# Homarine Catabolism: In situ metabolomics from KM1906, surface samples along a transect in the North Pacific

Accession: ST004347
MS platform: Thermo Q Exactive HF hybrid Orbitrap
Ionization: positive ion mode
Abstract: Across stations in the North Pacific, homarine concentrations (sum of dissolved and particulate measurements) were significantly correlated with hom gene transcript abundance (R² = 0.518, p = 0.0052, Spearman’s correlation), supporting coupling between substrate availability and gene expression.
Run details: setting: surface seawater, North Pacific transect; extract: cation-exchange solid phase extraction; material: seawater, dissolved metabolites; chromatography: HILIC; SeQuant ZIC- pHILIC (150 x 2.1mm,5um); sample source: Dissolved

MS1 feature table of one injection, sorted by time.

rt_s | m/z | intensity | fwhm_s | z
363 | 401.888 | 1.6e4 | 11 | -
363 | 189.149 | 1.5e4 | 5 | -
364 | 212.165 | 1.9e4 | 35 | -
364 | 399.891 | 1.8e4 | 16 | -
364 | 150.128 | 1.7e4 | 16 | -
364 | 89.060 | 1.6e4 | 39 | -
364 | 416.374 | 1.6e4 | 34 | -
364 | 447.348 | 1.5e4 | 10 | -
365 | 200.128 | 2.0e4 | 16 | -
365 | 318.301 | 1.8e4 | 9 | -
365 | 124.112 | 1.8e4 | 26 | -
365 | 413.052 | 1.7e4 | 40 | -
367 | 288.113 | 2.3e4 | 49 | -
367 | 154.050 | 2.0e4 | 55 | -
367 | 91.051 | 1.9e4 | 46 | -
367 | 196.081 | 1.9e4 | 6 | -
367 | 126.075 | 1.8e4 | 60 | -
367 | 97.065 | 1.7e4 | 27 | -
368 | 166.087 | 8.1e4 | 30 | -
368 | 189.114 | 5.8e4 | 84 | -
368 | 227.320 | 1.7e4 | 17 | -
368 | 355.935 | 1.6e4 | 26 | -
368 | 251.985 | 1.6e4 | 15 | -
368 | 170.154 | 1.6e4 | 19 | -
369 | 709.517 | 1.8e4 | 26 | -
369 | 132.122 | 1.7e4 | 12 | -
370 | 153.091 | 1.7e4 | 13 | -
370 | 234.918 | 1.6e4 | 8 | -
371 | 275.278 | 1.8e4 | 24 | -
371 | 259.170 | 1.7e4 | 9 | -
372 | 183.150 | 1.9e4 | 35 | -
373 | 120.081 | 5.5e4 | 37 | -
373 | 127.125 | 2.5e4 | 22 | -
373 | 194.998 | 1.6e4 | 42 | -
373 | 149.014 | 1.5e4 | 17 | -
373 | 262.238 | 1.6e4 | 25 | -
374 | 84.058 | 2.9e4 | 27 | -
374 | 173.130 | 2.9e4 | 26 | -
374 | 159.031 | 2.2e4 | 55 | -
374 | 482.406 | 1.6e4 | 24 | -
374 | 271.167 | 1.5e4 | 34 | -
375 | 175.140 | 2.2e4 | 27 | -
375 | 181.015 | 1.8e4 | 50 | -
375 | 356.280 | 1.7e4 | 52 | -
376 | 126.055 | 3.2e4 | 29 | -
377 | 172.133 | 1.6e4 | 46 | -
378 | 106.066 | 1.5e4 | 34 | -
379 | 206.140 | 4.3e4 | 178 | -
379 | 226.211 | 1.7e4 | 26 | -
380 | 261.144 | 1.8e4 | 15 | -
380 | 153.091 | 1.6e4 | 27 | -
380 | 216.160 | 1.6e4 | 18 | -
380 | 170.118 | 1.6e4 | 28 | -
381 | 84.058 | 2.3e4 | 15 | -
381 | 297.042 | 2.1e4 | 8 | -
382 | 230.248 | 5.7e4 | 102 | -
382 | 352.048 | 2.7e4 | 26 | -
382 | 164.035 | 2.6e4 | 20 | -
382 | 243.207 | 2.2e4 | 63 | -
382 | 132.122 | 1.8e4 | 29 | -
382 | 227.317 | 1.7e4 | 9 | -
383 | 184.038 | 1.9e4 | 14 | -
383 | 164.054 | 1.8e4 | 31 | -
384 | 141.114 | 8.5e4 | 5 | -
384 | 228.123 | 2.2e4 | 46 | -
384 | 225.937 | 2.0e4 | 28 | -
384 | 178.108 | 1.9e4 | 25 | -
384 | 164.046 | 1.9e4 | 20 | -
385 | 188.092 | 3.0e4 | 19 | -
385 | 268.155 | 1.9e4 | 32 | -
385 | 189.149 | 1.7e4 | 16 | -
385 | 213.114 | 1.5e4 | 20 | -
386 | 315.301 | 4.6e4 | 111 | -
386 | 155.082 | 2.7e4 | 24 | -
386 | 134.064 | 2.0e4 | 13 | -
386 | 132.066 | 1.8e4 | 23 | -
386 | 105.034 | 1.6e4 | 44 | -
387 | 258.930 | 2.8e4 | 18 | -
387 | 180.952 | 2.7e4 | 21 | -
387 | 181.986 | 2.0e4 | 23 | -
387 | 311.149 | 1.7e4 | 39 | -
387 | 210.029 | 1.5e4 | 23 | -
387 | 258.280 | 1.5e4 | 15 | -
388 | 425.268 | 2.2e4 | 27 | -
388 | 438.380 | 1.6e4 | 32 | -
389 | 262.144 | 2.5e4 | 31 | -
389 | 473.114 | 1.7e4 | 7 | -
389 | 259.170 | 1.6e4 | 10 | -
390 | 141.114 | 8.1e4 | 10 | -
390 | 153.077 | 1.6e4 | 51 | -
390 | 202.108 | 1.7e4 | 19 | -
390 | 240.233 | 1.5e4 | 17 | -
391 | 261.121 | 6.3e4 | 85 | -
391 | 287.952 | 4.0e4 | 27 | -
391 | 371.328 | 2.0e4 | 35 | -
391 | 142.004 | 1.7e4 | 38 | -
392 | 84.058 | 3.1e4 | 55 | -
392 | 156.102 | 1.9e4 | 61 | -
392 | 401.888 | 1.9e4 | 52 | -
393 | 212.165 | 1.9e4 | 23 | -
393 | 126.092 | 1.6e4 | 35 | -
394 | 182.104 | 3.3e4 | 26 | -
395 | 143.082 | 1.7e4 | 30 | -
396 | 133.097 | 2.0e4 | 27 | -
396 | 97.065 | 1.8e4 | 39 | -
396 | 146.082 | 1.5e4 | 22 | -
397 | 211.108 | 7.9e4 | 33 | -
397 | 216.095 | 2.8e4 | 32 | -
397 | 302.306 | 1.8e4 | 33 | -
397 | 126.055 | 1.5e4 | 10 | -
398 | 186.197 | 2.1e4 | 71 | -
398 | 227.320 | 1.7e4 | 19 | -
399 | 225.033 | 4.8e4 | 19 | -
399 | 338.057 | 1.6e4 | 12 | -
399 | 174.186 | 1.5e4 | 10 | -
400 | 191.128 | 1.5e4 | 8 | -
401 | 190.050 | 8.3e4 | 38 | -
402 | 273.254 | 2.1e4 | 12 | -
403 | 356.990 | 2.3e4 | 10 | -
403 | 188.948 | 1.8e4 | 18 | -
404 | 141.066 | 5.3e4 | 26 | -
404 | 332.186 | 2.6e4 | 46 | -
404 | 210.014 | 1.8e4 | 18 | -
404 | 230.175 | 1.6e4 | 51 | -
405 | 202.144 | 1.8e4 | 17 | -
405 | 288.102 | 1.6e4 | 18 | -
405 | 445.166 | 1.6e4 | 13 | -
405 | 381.385 | 1.5e4 | 12 | -
406 | 183.161 | 2.4e4 | 97 | -
406 | 322.911 | 2.4e4 | 38 | -
406 | 316.285 | 2.4e4 | 56 | -
406 | 125.096 | 1.6e4 | 17 | -
406 | 216.033 | 1.6e4 | 16 | -
407 | 148.040 | 4.0e4 | 24 | -
407 | 278.212 | 1.8e4 | 24 | -
407 | 216.123 | 1.6e4 | 13 | -
407 | 399.892 | 1.6e4 | 26 | -
408 | 188.032 | 3.9e4 | 25 | -
408 | 142.087 | 2.2e4 | 46 | -
408 | 330.264 | 1.8e4 | 21 | -
409 | 107.086 | 1.8e4 | 25 | -
409 | 170.154 | 1.5e4 | 10 | -
410 | 188.028 | 2.1e4 | 27 | -
411 | 160.097 | 2.2e4 | 43 | -
411 | 467.120 | 2.0e4 | 6 | -
411 | 208.170 | 1.9e4 | 56 | -
411 | 275.278 | 1.8e4 | 12 | -
411 | 90.111 | 1.5e4 | 9 | -
412 | 138.055 | 7.1e4 | 6 | -
412 | 168.158 | 2.7e4 | 46 | -
412 | 278.203 | 1.9e4 | 44 | -
412 | 304.249 | 1.8e4 | 23 | -
412 | 125.083 | 1.7e4 | 11 | -
412 | 432.239 | 1.6e4 | 12 | -
412 | 180.102 | 1.6e4 | 54 | -
413 | 160.181 | 1.6e4 | 6 | -
414 | 256.166 | 3.8e4 | 110 | -
414 | 226.211 | 2.2e4 | 33 | -
414 | 123.117 | 2.0e4 | 67 | -
415 | 200.129 | 1.7e4 | 15 | -
416 | 140.034 | 2.3e4 | 23 | -
416 | 251.985 | 1.6e4 | 39 | -
416 | 128.107 | 1.6e4 | 7 | -
417 | 196.108 | 1.7e4 | 16 | -
418 | 117.103 | 2.7e4 | 56 | -
418 | 151.097 | 2.2e4 | 24 | -
418 | 216.160 | 1.7e4 | 23 | -
418 | 145.986 | 1.5e4 | 8 | -
419 | 151.144 | 3.8e4 | 9 | -
419 | 326.057 | 2.8e4 | 18 | -
419 | 77.073 | 1.9e4 | 25 | -
419 | 110.061 | 1.9e4 | 30 | -
419 | 180.045 | 1.9e4 | 14 | -
419 | 196.081 | 1.8e4 | 28 | -
419 | 261.144 | 1.8e4 | 6 | -
419 | 175.102 | 1.6e4 | 8 | -
420 | 112.062 | 8.3e4 | 24 | -
420 | 227.322 | 2.3e4 | 25 | -
421 | 85.052 | 2.4e4 | 52 | -
421 | 351.946 | 2.3e4 | 18 | -
421 | 417.051 | 1.8e4 | 19 | -
422 | 119.053 | 8.1e4 | 23 | -
422 | 99.038 | 2.2e4 | 16 | -
422 | 153.091 | 1.7e4 | 6 | -
423 | 157.097 | 6.8e4 | 24 | -
423 | 269.057 | 6.5e4 | 18 | -
423 | 109.077 | 3.1e4 | 24 | -
423 | 73.066 | 2.8e4 | 50 | -
423 | 219.048 | 2.2e4 | 64 | -
423 | 106.066 | 2.1e4 | 10 | -
423 | 169.123 | 1.9e4 | 73 | -
423 | 316.189 | 1.8e4 | 47 | -
423 | 183.150 | 1.7e4 | 25 | -
424 | 285.974 | 4.9e4 | 20 | -
424 | 457.070 | 4.7e4 | 17 | -
424 | 162.113 | 4.2e4 | 30 | -
424 | 468.973 | 3.8e4 | 14 | -
424 | 121.040 | 2.3e4 | 22 | -
424 | 141.984 | 2.1e4 | 81 | -
424 | 126.092 | 1.7e4 | 6 | -
424 | 399.146 | 1.7e4 | 19 | -
424 | 137.108 | 1.7e4 | 31 | -
424 | 482.407 | 1.7e4 | 8 | -
424 | 170.129 | 1.5e4 | 6 | -
425 | 99.025 | 2.5e4 | 24 | -
425 | 228.092 | 2.3e4 | 18 | -
425 | 273.254 | 2.2e4 | 9 | -
425 | 188.128 | 2.1e4 | 13 | -
425 | 261.955 | 2.0e4 | 13 | -
425 | 98.061 | 2.0e4 | 22 | -
425 | 179.045 | 1.7e4 | 15 | -
426 | 161.013 | 2.6e4 | 19 | -
426 | 284.295 | 1.8e4 | 60 | -
426 | 125.082 | 1.7e4 | 15 | -
427 | 208.118 | 2.5e4 | 27 | -
427 | 126.075 | 2.3e4 | 7 | -
427 | 162.106 | 2.3e4 | 6 | -
427 | 391.961 | 2.2e4 | 30 | -
427 | 140.054 | 1.9e4 | 16 | -
427 | 199.054 | 1.8e4 | 16 | -
427 | 176.093 | 1.8e4 | 6 | -
428 | 142.080 | 4.5e4 | 8 | -
428 | 116.071 | 3.0e4 | 24 | -
428 | 230.917 | 2.2e4 | 60 | -
428 | 198.149 | 2.2e4 | 82 | -
428 | 186.149 | 1.8e4 | 10 | -
428 | 330.959 | 1.8e4 | 19 | -
428 | 199.049 | 1.6e4 | 51 | -
429 | 126.128 | 2.6e4 | 28 | -
429 | 134.033 | 2.5e4 | 14 | -
429 | 286.213 | 2.3e4 | 9 | -
429 | 251.223 | 1.9e4 | 66 | -
429 | 196.081 | 1.6e4 | 5 | -
430 | 60.065 | 6.7e4 | 56 | -
430 | 189.066 | 5.7e4 | 25 | -
430 | 244.119 | 2.8e4 | 24 | -
430 | 445.166 | 2.3e4 | 8 | -
430 | 145.097 | 2.2e4 | 29 | -
430 | 157.170 | 2.2e4 | 75 | -
430 | 340.349 | 2.1e4 | 58 | -
430 | 413.052 | 2.0e4 | 28 | -
430 | 230.176 | 2.0e4 | 15 | -
430 | 160.023 | 1.9e4 | 36 | -
430 | 212.074 | 7.1e4 | 32 | -
430 | 258.080 | 5.7e4 | 19 | -
430 | 88.051 | 4.8e4 | 40 | -
430 | 198.186 | 2.6e4 | 28 | -
430 | 356.990 | 2.3e4 | 29 | -
430 | 142.004 | 2.1e4 | 26 | -
430 | 170.118 | 2.1e4 | 43 | -
431 | 159.031 | 2.3e4 | 16 | -
431 | 101.060 | 2.2e4 | 80 | -
431 | 230.085 | 2.1e4 | 35 | -
431 | 148.112 | 1.7e4 | 11 | -
432 | 89.060 | 2.0e4 | 10 | -
432 | 123.117 | 1.9e4 | 6 | -
433 | 152.071 | 6.6e4 | 23 | -
433 | 172.097 | 4.4e4 | 32 | -
433 | 117.139 | 2.7e4 | 30 | -
433 | 100.040 | 2.2e4 | 31 | -
433 | 208.181 | 2.0e4 | 82 | -
433 | 402.885 | 1.9e4 | 9 | -
434 | 258.040 | 3.0e4 | 22 | -
434 | 187.127 | 2.6e4 | 54 | -
435 | 226.108 | 2.0e4 | 8 | -
435 | 493.329 | 1.8e4 | 7 | -
436 | 68.050 | 2.7e4 | 84 | -
436 | 154.050 | 2.5e4 | 26 | -
436 | 219.048 | 2.2e4 | 5 | -
436 | 134.064 | 1.9e4 | 5 | -
437 | 195.122 | 3.1e4 | 12 | -
437 | 150.965 | 3.0e4 | 18 | -
437 | 192.124 | 2.7e4 | 10 | -
437 | 60.058 | 2.3e4 | 42 | -
437 | 82.066 | 2.2e4 | 7 | -
437 | 204.065 | 1.8e4 | 7 | -
438 | 154.087 | 2.9e4 | 36 | -
439 | 240.919 | 3.2e4 | 23 | -
440 | 329.280 | 4.8e4 | 100 | -
440 | 90.917 | 3.6e4 | 18 | -
440 | 342.108 | 3.2e4 | 30 | -
440 | 314.148 | 2.1e4 | 11 | -
441 | 136.995 | 5.5e4 | 12 | -
441 | 115.948 | 4.7e4 | 12 | -
441 | 120.091 | 3.7e4 | 16 | -
441 | 193.095 | 2.9e4 | 36 | -
441 | 188.948 | 2.6e4 | 6 | -
441 | 163.001 | 4.3e4 | 26 | -
441 | 234.186 | 4.0e4 | 34 | -
441 | 148.097 | 3.5e4 | 19 | -
441 | 212.212 | 3.0e4 | 116 | -
441 | 172.133 | 2.4e4 | 6 | -
441 | 288.014 | 2.1e4 | 5 | -
442 | 100.937 | 8.1e4 | 21 | -
442 | 166.975 | 4.1e4 | 28 | -
442 | 84.058 | 3.3e4 | 7 | -
442 | 108.927 | 3.1e4 | 19 | -
442 | 213.094 | 2.8e4 | 30 | -
442 | 680.482 | 1.9e4 | 23 | -
443 | 165.988 | 8.1e4 | 22 | -
443 | 180.381 | 5.4e4 | 14 | -
443 | 227.325 | 4.8e4 | 23 | -
443 | 155.155 | 4.7e4 | 24 | -
443 | 181.646 | 4.7e4 | 19 | -
443 | 354.994 | 4.7e4 | 9 | -
443 | 175.072 | 4.5e4 | 16 | -
443 | 200.968 | 2.9e4 | 27 | -
444 | 142.080 | 8.0e4 | 6 | -
444 | 424.264 | 5.8e4 | 35 | -
444 | 104.969 | 4.1e4 | 11 | -
444 | 99.092 | 3.6e4 | 16 | -
444 | 204.044 | 3.5e4 | 18 | -
444 | 388.213 | 2.5e4 | 12 | -
444 | 77.039 | 2.5e4 | 69 | -
444 | 148.112 | 2.5e4 | 7 | -
444 | 63.064 | 2.3e4 | 85 | -
444 | 391.961 | 2.2e4 | 16 | -
444 | 98.061 | 1.9e4 | 9 | -
445 | 178.987 | 3.6e4 | 66 | -
445 | 324.218 | 2.8e4 | 24 | -
445 | 128.071 | 2.3e4 | 15 | -
446 | 256.059 | 4.1e4 | 26 | -
446 | 147.081 | 3.0e4 | 33 | -
446 | 128.144 | 3.0e4 | 47 | -
446 | 145.995 | 2.5e4 | 8 | -
446 | 180.883 | 2.3e4 | 10 | -
446 | 252.026 | 2.3e4 | 11 | -
447 | 354.099 | 3.4e4 | 28 | -
447 | 110.061 | 1.8e4 | 6 | -
448 | 115.095 | 4.0e4 | 53 | -
448 | 411.057 | 3.5e4 | 34 | -
448 | 133.106 | 3.5e4 | 58 | -
448 | 168.158 | 3.1e4 | 14 | -
448 | 100.040 | 2.5e4 | 62 | -
448 | 184.072 | 2.4e4 | 22 | -
448 | 193.134 | 2.3e4 | 29 | -
448 | 343.155 | 2.1e4 | 6 | -
449 | 354.052 | 6.0e4 | 53 | -
449 | 225.135 | 2.9e4 | 23 | -
449 | 136.062 | 2.3e4 | 98 | -
449 | 68.050 | 2.2e4 | 36 | -
450 | 158.165 | 7.1e4 | 206 | -
450 | 103.087 | 4.5e4 | 105 | -
450 | 202.181 | 3.0e4 | 30 | -
451 | 75.094 | 2.2e4 | 154 | -
451 | 142.087 | 1.7e4 | 27 | -
451 | 126.105 | 6.5e4 | 15 | -
451 | 357.099 | 3.1e4 | 17 | -
451 | 154.050 | 2.7e4 | 18 | -
451 | 520.356 | 2.5e4 | 21 | -
451 | 149.118 | 2.4e4 | 39 | -
451 | 192.123 | 2.4e4 | 16 | -
451 | 62.073 | 2.4e4 | 11 | -
451 | 186.185 | 2.2e4 | 20 | -
451 | 176.140 | 2.1e4 | 11 | -
451 | 708.513 | 1.9e4 | 15 | -
451 | 202.108 | 1.7e4 | 16 | -
451 | 106.075 | 1.6e4 | 6 | -
452 | 154.087 | 2.7e4 | 6 | -
452 | 116.127 | 2.3e4 | 32 | -
452 | 456.884 | 2.0e4 | 27 | -
452 | 186.197 | 2.0e4 | 16 | -
452 | 169.097 | 1.9e4 | 28 | -
452 | 162.907 | 1.9e4 | 9 | -
452 | 129.103 | 1.8e4 | 6 | -
453 | 97.077 | 7.9e4 | 46 | -
453 | 133.134 | 4.4e4 | 157 | -
453 | 113.046 | 2.3e4 | 19 | -
453 | 226.211 | 1.8e4 | 5 | -
453 | 228.123 | 1.7e4 | 12 | -
453 | 72.045 | 1.6e4 | 6 | -
454 | 289.249 | 2.2e4 | 44 | -
454 | 127.076 | 2.0e4 | 15 | -
454 | 204.124 | 2.0e4 | 21 | -
454 | 107.086 | 2.0e4 | 14 | -
454 | 213.094 | 2.0e4 | 18 | -
454 | 209.013 | 1.9e4 | 46 | -
454 | 151.097 | 1.8e4 | 56 | -
454 | 413.052 | 1.7e4 | 18 | -
455 | 119.084 | 5.6e4 | 24 | -
455 | 355.369 | 3.8e4 | 50 | -
455 | 191.045 | 2.6e4 | 27 | -
455 | 188.129 | 2.1e4 | 17 | -
455 | 198.128 | 1.8e4 | 62 | -
455 | 264.160 | 1.8e4 | 9 | -
456 | 126.067 | 2.8e4 | 27 | -
457 | 144.077 | 2.4e4 | 20 | -
458 | 133.072 | 3.2e4 | 18 | -
458 | 332.186 | 2.2e4 | 71 | -
458 | 110.061 | 1.6e4 | 6 | -
459 | 86.097 | 8.0e4 | 28 | -
459 | 96.056 | 4.0e4 | 17 | -
459 | 128.071 | 3.7e4 | 5 | -
459 | 151.050 | 3.1e4 | 24 | -
459 | 148.112 | 2.4e4 | 20 | -
459 | 85.052 | 2.2e4 | 19 | -
459 | 258.963 | 1.7e4 | 15 | -
459 | 227.201 | 1.6e4 | 14 | -
459 | 194.103 | 1.5e4 | 6 | -
460 | 430.059 | 3.3e4 | 14 | -
